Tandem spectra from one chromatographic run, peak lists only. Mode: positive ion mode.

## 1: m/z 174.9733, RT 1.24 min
pk 97.9931 76
pk 106.9992 86
pk 107.9967 11
pk 116.0036 100
pk 117.0037 10
pk 125.0092 14
pk 126.0055 10
pk 137.0001 44
pk 138.0019 10
pk 146.0052 64
pk 147.0018 18
pk 148.0006 11
pk 156.9644 12
pk 174.9702 24

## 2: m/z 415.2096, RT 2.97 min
pk 105.0647 8
pk 129.0195 6
pk 204.1114 5
pk 219.0973 100
pk 220.1017 12
pk 263.1293 6
pk 300.2833 6
pk 300.7870 6
pk 329.0973 6
pk 340.1110 6
pk 363.1119 6
pk 408.1782 6
pk 413.2024 6
pk 415.2094 11

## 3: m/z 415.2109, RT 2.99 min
pk 121.0989 7
pk 137.0931 8
pk 165.0927 7
pk 174.0754 6
pk 203.0664 6
pk 218.0827 11
pk 219.0979 100
pk 220.1015 9
pk 237.1111 12
pk 238.1105 10
pk 242.1407 6
pk 265.1252 7
pk 397.1910 10
pk 415.2171 7

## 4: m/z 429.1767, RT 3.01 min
pk 131.0818 7
pk 137.0592 7
pk 213.0686 11
pk 219.1002 9
pk 219.1362 7
pk 233.0773 8
pk 233.1142 9
pk 235.0927 10
pk 303.0835 7
pk 413.1223 7
pk 413.2256 9
pk 427.1761 8
pk 427.2169 11
pk 429.1704 100

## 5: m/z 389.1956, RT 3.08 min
pk 109.0296 9
pk 136.9789 10
pk 206.1315 14
pk 219.0990 12
pk 219.1509 10
pk 223.1377 9
pk 245.1168 12
pk 247.1402 10
pk 309.1403 15
pk 331.1929 14
pk 369.1664 9
pk 371.1839 10
pk 387.1779 87
pk 389.1933 100

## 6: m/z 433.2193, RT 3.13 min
pk 107.9661 10
pk 109.1011 12
pk 133.1003 10
pk 135.0778 15
pk 211.0942 10
pk 219.1004 13
pk 251.1236 11
pk 304.1621 12
pk 373.1733 13
pk 387.1791 14
pk 417.2301 16
pk 431.2031 65
pk 431.2502 14
pk 433.2200 100

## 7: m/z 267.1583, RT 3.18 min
pk 123.1171 15
pk 163.0742 13
pk 174.1120 13
pk 187.0716 12
pk 191.1532 13
pk 205.0450 13
pk 207.1356 13
pk 209.0921 12
pk 229.1181 12
pk 247.1264 22
pk 251.1971 16
pk 265.1378 19
pk 265.1774 15
pk 267.1552 100

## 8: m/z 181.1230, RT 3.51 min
pk 91.0541 8
pk 101.0030 19
pk 111.0421 31
pk 113.9618 8
pk 121.1015 12
pk 125.0587 14
pk 126.0647 9
pk 135.1162 20
pk 139.0766 10
pk 145.1014 17
pk 162.9717 12
pk 163.1096 29
pk 164.1120 9
pk 181.1198 100

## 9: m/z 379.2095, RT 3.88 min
pk 111.1265 8
pk 124.9892 7
pk 127.1166 10
pk 130.0210 8
pk 133.0731 9
pk 142.0832 7
pk 175.1147 12
pk 206.8566 8
pk 237.1683 8
pk 286.1750 8
pk 289.1625 7
pk 313.1720 9
pk 377.2285 18
pk 379.2097 100

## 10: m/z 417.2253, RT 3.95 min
pk 191.1420 8
pk 217.0790 7
pk 221.0500 7
pk 258.0342 6
pk 263.2202 7
pk 323.1064 6
pk 328.1129 7
pk 329.1737 12
pk 335.1299 8
pk 349.0554 10
pk 389.7105 7
pk 390.3001 7
pk 415.2089 54
pk 417.2237 100

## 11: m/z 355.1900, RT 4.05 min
pk 130.0845 6
pk 196.1328 6
pk 197.0230 6
pk 222.1167 7
pk 222.1404 7
pk 241.1172 6
pk 251.0643 7
pk 295.1259 6
pk 295.1723 9
pk 303.2366 7
pk 339.1921 9
pk 353.1711 16
pk 353.2116 13
pk 355.1880 100

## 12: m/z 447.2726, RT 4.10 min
pk 105.0719 11
pk 121.1055 10
pk 145.0927 9
pk 192.1088 9
pk 209.0921 9
pk 226.9507 14
pk 249.1155 9
pk 262.1006 10
pk 307.0605 9
pk 388.6576 10
pk 411.1151 10
pk 420.6861 9
pk 445.2478 15
pk 447.2692 100

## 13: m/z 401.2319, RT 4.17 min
pk 105.0738 2
pk 111.0444 2
pk 177.9437 2
pk 189.0861 2
pk 197.9819 2
pk 243.1420 2
pk 305.1416 2
pk 314.2023 2
pk 325.2092 3
pk 381.1951 2
pk 399.2083 4
pk 399.2581 2
pk 399.3090 2
pk 401.2296 100

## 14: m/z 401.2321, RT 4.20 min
pk 99.0464 2
pk 147.1170 2
pk 165.0699 1
pk 175.1066 2
pk 247.1273 1
pk 258.1300 1
pk 266.1408 1
pk 298.1697 2
pk 321.1486 1
pk 338.1277 2
pk 366.1719 2
pk 399.2119 2
pk 399.2463 2
pk 401.2295 100

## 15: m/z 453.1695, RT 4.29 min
pk 119.0817 7
pk 134.1060 7
pk 147.0898 7
pk 227.1371 6
pk 239.0541 6
pk 283.9806 6
pk 294.1387 7
pk 296.2144 8
pk 343.2272 6
pk 380.6524 6
pk 417.2390 13
pk 450.1623 7
pk 451.2206 11
pk 453.1653 100

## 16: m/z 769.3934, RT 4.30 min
pk 149.0977 10
pk 156.9561 10
pk 196.1301 13
pk 203.0924 10
pk 212.1574 9
pk 288.9189 9
pk 295.1730 9
pk 355.1831 21
pk 356.1940 9
pk 357.1678 9
pk 401.2285 9
pk 437.1928 100
pk 437.2913 10
pk 438.1938 38

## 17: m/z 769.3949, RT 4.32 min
pk 201.0975 6
pk 219.1079 5
pk 248.1963 8
pk 297.1444 5
pk 355.1830 28
pk 356.1950 6
pk 404.6842 5
pk 437.1925 100
pk 438.1970 18
pk 439.1987 7
pk 522.2859 5
pk 658.4738 6
pk 749.2937 5
pk 765.3938 5

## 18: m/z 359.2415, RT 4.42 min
pk 107.0829 7
pk 109.0984 7
pk 223.0994 6
pk 253.1529 4
pk 289.1249 4
pk 290.1648 4
pk 296.7486 4
pk 305.2151 4
pk 307.0852 5
pk 343.2266 5
pk 344.1455 5
pk 357.2015 36
pk 357.2401 7
pk 359.2395 100

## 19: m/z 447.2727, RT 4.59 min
pk 119.0943 11
pk 133.1070 8
pk 149.0266 7
pk 175.9500 7
pk 213.0388 7
pk 219.2656 8
pk 231.0434 7
pk 354.8868 9
pk 367.1391 7
pk 367.7037 9
pk 385.2390 7
pk 404.1185 8
pk 445.2496 10
pk 447.2689 100

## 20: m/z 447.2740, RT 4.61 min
pk 129.0712 66
pk 131.0847 65
pk 157.0651 65
pk 159.0921 70
pk 181.1169 77
pk 226.9591 69
pk 239.8999 83
pk 291.1988 68
pk 294.1612 70
pk 314.8583 100
pk 392.0345 66
pk 436.2659 73
pk 444.2377 72
pk 445.2535 99

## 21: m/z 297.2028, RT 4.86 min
pk 101.0013 8
pk 137.0613 7
pk 149.1316 7
pk 173.0951 8
pk 179.9651 11
pk 203.0668 10
pk 220.1071 8
pk 227.8845 10
pk 234.9939 9
pk 265.1762 100
pk 273.9053 8
pk 277.2233 8
pk 279.2310 9
pk 297.2024 30

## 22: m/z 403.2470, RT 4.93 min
pk 107.0829 9
pk 172.9823 9
pk 189.1602 8
pk 265.0671 8
pk 289.0504 8
pk 327.1363 9
pk 328.1496 8
pk 351.2300 8
pk 357.3063 9
pk 386.1897 9
pk 386.2484 9
pk 389.2976 9
pk 401.2291 35
pk 403.2431 100

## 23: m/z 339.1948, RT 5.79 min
pk 109.1026 2
pk 132.0418 2
pk 165.1105 2
pk 204.9629 2
pk 220.1260 3
pk 254.1960 2
pk 304.2216 2
pk 319.2327 3
pk 320.2398 2
pk 323.1974 2
pk 336.2504 2
pk 337.0961 2
pk 337.2528 4
pk 339.1927 100

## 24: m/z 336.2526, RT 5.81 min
pk 136.0735 8
pk 164.1060 18
pk 165.1119 44
pk 166.1155 13
pk 180.0977 25
pk 194.1155 38
pk 195.1160 9
pk 206.1145 7
pk 220.1293 37
pk 234.1440 7
pk 258.2760 7
pk 318.2387 16
pk 319.2436 8
pk 336.2496 100

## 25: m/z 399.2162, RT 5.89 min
pk 95.0854 9
pk 119.0835 10
pk 131.0859 11
pk 147.1175 13
pk 219.0956 21
pk 219.1450 11
pk 227.1039 19
pk 258.0113 10
pk 312.1629 10
pk 339.1894 12
pk 341.2085 12
pk 379.2950 15
pk 397.3087 19
pk 399.2129 100

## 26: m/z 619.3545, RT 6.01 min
pk 178.0898 5
pk 178.1137 5
pk 320.1669 8
pk 372.1676 5
pk 375.2015 8
pk 421.2066 6
pk 440.3294 7
pk 495.8545 5
pk 502.3083 6
pk 503.3086 6
pk 530.2975 31
pk 531.2965 8
pk 533.3273 5
pk 619.3466 100

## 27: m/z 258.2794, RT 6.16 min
pk 90.9775 5
pk 135.0824 5
pk 176.0664 7
pk 180.9861 5
pk 185.0789 10
pk 190.1551 5
pk 192.9400 5
pk 194.0851 9
pk 203.0891 5
pk 226.2136 7
pk 232.9627 5
pk 238.1619 5
pk 256.3025 11
pk 258.2776 100

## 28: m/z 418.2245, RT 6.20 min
pk 200.1160 65
pk 201.0986 65
pk 218.1002 77
pk 233.1157 97
pk 239.1579 65
pk 264.9112 65
pk 280.1323 82
pk 299.1632 100
pk 315.1873 65
pk 343.2187 65
pk 360.1633 70
pk 387.1989 67
pk 416.2090 73
pk 416.2426 98

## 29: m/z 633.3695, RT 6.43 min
pk 209.0994 4
pk 338.1418 3
pk 389.2245 3
pk 394.3280 4
pk 419.8411 4
pk 436.1684 4
pk 437.1983 4
pk 476.9190 3
pk 534.2766 4
pk 544.3115 5
pk 545.3268 4
pk 547.2289 5
pk 588.3821 3
pk 633.3625 100

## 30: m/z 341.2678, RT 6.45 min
pk 105.0699 2
pk 135.0709 1
pk 210.8197 1
pk 211.2101 1
pk 236.0046 1
pk 252.9059 1
pk 259.1093 1
pk 262.9262 1
pk 265.0411 1
pk 325.2109 2
pk 334.3830 1
pk 339.1877 3
pk 339.2467 3
pk 341.2656 100

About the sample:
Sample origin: Cyanobacteria
Instrument: maXis
Preparation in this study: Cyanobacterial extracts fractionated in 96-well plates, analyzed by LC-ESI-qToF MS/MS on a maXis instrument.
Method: LC-ESI-qToF MS/MS, maXis
Data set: Cyanobacteria
